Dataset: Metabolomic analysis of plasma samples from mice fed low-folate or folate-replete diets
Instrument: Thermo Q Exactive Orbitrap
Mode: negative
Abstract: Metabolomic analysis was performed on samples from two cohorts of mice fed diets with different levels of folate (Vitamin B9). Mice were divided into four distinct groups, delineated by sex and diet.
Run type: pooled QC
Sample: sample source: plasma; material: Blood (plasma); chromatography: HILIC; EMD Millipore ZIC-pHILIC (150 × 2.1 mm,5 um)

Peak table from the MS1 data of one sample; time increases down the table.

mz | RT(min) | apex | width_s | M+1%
172.984 | 2.38 | 3.9e4 | 6 | -
166.047 | 2.38 | 2.9e4 | 85 | -
203.002 | 2.38 | 2.6e4 | 11 | -
130.088 | 2.38 | 2.5e4 | 39 | -
213.964 | 2.40 | 8.0e4 | 13 | -
172.999 | 2.40 | 2.5e4 | 10 | -
189.077 | 2.40 | 1.6e4 | 13 | -
413.881 | 2.40 | 1.5e4 | 10 | -
222.027 | 2.42 | 1.2e5 | 29 | -
137.025 | 2.42 | 4.9e4 | 21 | -
96.970 | 2.42 | 2.0e4 | 23 | -
424.935 | 2.44 | 2.4e4 | 8 | -
124.052 | 2.44 | 1.7e4 | 24 | -
377.984 | 2.44 | 1.7e4 | 13 | -
149.098 | 2.44 | 1.6e4 | 14 | -
173.991 | 2.46 | 4.7e4 | 14 | -
149.001 | 2.46 | 2.0e4 | 8 | -
121.041 | 2.46 | 1.7e4 | 21 | -
137.098 | 2.46 | 1.5e4 | 16 | -
180.067 | 2.46 | 1.5e4 | 14 | -
167.054 | 2.50 | 2.7e4 | 53 | -
183.067 | 2.50 | 1.7e4 | 17 | -
92.022 | 2.52 | 4.6e4 | 27 | -
180.034 | 2.52 | 4.0e4 | 19 | -
193.070 | 2.52 | 3.6e4 | 28 | -
93.019 | 2.52 | 2.7e4 | 48 | -
74.025 | 2.52 | 1.9e4 | 36 | -
223.109 | 2.52 | 1.6e4 | 8 | -
171.013 | 2.54 | 9.5e4 | 17 | -
92.026 | 2.54 | 2.8e4 | 49 | -
240.144 | 2.54 | 1.5e4 | 18 | -
82.030 | 2.56 | 1.7e4 | 191 | -
115.004 | 2.58 | 1.8e4 | 22 | -
395.993 | 2.58 | 1.7e4 | 11 | -
131.072 | 2.63 | 8.1e4 | 27 | -
230.997 | 2.63 | 2.4e4 | 14 | -
166.023 | 2.63 | 1.6e4 | 13 | -
212.076 | 2.63 | 1.5e4 | 13 | -
202.018 | 2.65 | 2.9e4 | 13 | -
166.062 | 2.65 | 2.4e4 | 13 | -
296.878 | 2.65 | 1.6e4 | 28 | -
253.018 | 2.67 | 1.2e5 | 13 | -
158.083 | 2.67 | 6.7e4 | 33 | -
165.056 | 2.67 | 4.1e4 | 23 | -
249.023 | 2.69 | 7.5e4 | 12 | -
321.045 | 2.69 | 2.3e4 | 18 | -
99.020 | 2.69 | 2.0e4 | 155 | -
193.088 | 2.69 | 1.8e4 | 158 | -
277.185 | 2.69 | 1.8e4 | 23 | -
225.150 | 2.69 | 1.8e4 | 11 | -
213.045 | 2.69 | 1.6e4 | 7 | -
148.041 | 2.71 | 1.7e4 | 18 | -
137.098 | 2.71 | 1.7e4 | 19 | -
266.152 | 2.71 | 1.7e4 | 18 | -
517.854 | 2.71 | 1.7e4 | 17 | -
181.992 | 2.71 | 1.6e4 | 8 | -
248.006 | 2.71 | 1.6e4 | 5 | -
366.033 | 2.73 | 7.3e4 | 29 | -
412.092 | 2.73 | 2.2e4 | 76 | -
241.966 | 2.73 | 1.7e4 | 25 | -
171.832 | 2.73 | 1.6e4 | 18 | -
102.064 | 2.73 | 1.6e4 | 25 | -
173.987 | 2.75 | 3.0e4 | 14 | -
145.087 | 2.75 | 1.6e4 | 92 | -
156.031 | 2.77 | 6.1e4 | 33 | -
376.038 | 2.77 | 3.8e4 | 31 | -
480.866 | 2.77 | 2.3e4 | 46 | -
127.015 | 2.77 | 1.6e4 | 22 | -
149.025 | 2.77 | 1.5e4 | 11 | -
125.900 | 2.79 | 8.4e4 | 31 | -
166.062 | 2.79 | 2.8e4 | 11 | -
113.000 | 2.81 | 1.7e4 | 27 | -
133.066 | 2.83 | 1.7e4 | 45 | -
172.106 | 2.83 | 1.7e4 | 30 | -
105.056 | 2.83 | 1.6e4 | 6 | -
194.083 | 2.87 | 2.2e4 | 87 | -
421.009 | 2.87 | 1.8e4 | 39 | -
221.937 | 2.87 | 1.8e4 | 17 | -
226.019 | 2.87 | 1.7e4 | 7 | -
200.952 | 2.87 | 1.6e4 | 10 | -
180.103 | 2.87 | 1.6e4 | 24 | -
219.187 | 2.89 | 1.5e4 | 18 | -
216.125 | 2.91 | 5.0e4 | 34 | -
167.054 | 2.91 | 3.0e4 | 31 | -
109.030 | 2.91 | 2.6e4 | 14 | -
297.154 | 2.91 | 2.1e4 | 91 | -
360.878 | 2.91 | 1.8e4 | 71 | -
139.040 | 2.91 | 1.5e4 | 13 | -
246.992 | 2.93 | 8.3e4 | 12 | -
279.996 | 2.93 | 6.4e4 | 11 | -
241.072 | 2.93 | 1.6e4 | 30 | -
166.062 | 2.95 | 2.7e4 | 13 | -
336.871 | 2.95 | 2.3e4 | 239 | -
249.089 | 2.95 | 2.2e4 | 25 | -
230.140 | 2.95 | 1.7e4 | 37 | -
381.864 | 2.95 | 1.7e4 | 13 | -
178.051 | 2.97 | 1.3e5 | 19 | -
132.057 | 2.97 | 2.8e4 | 16 | -
238.970 | 2.97 | 2.3e4 | 10 | -
181.063 | 2.97 | 1.8e4 | 5 | -
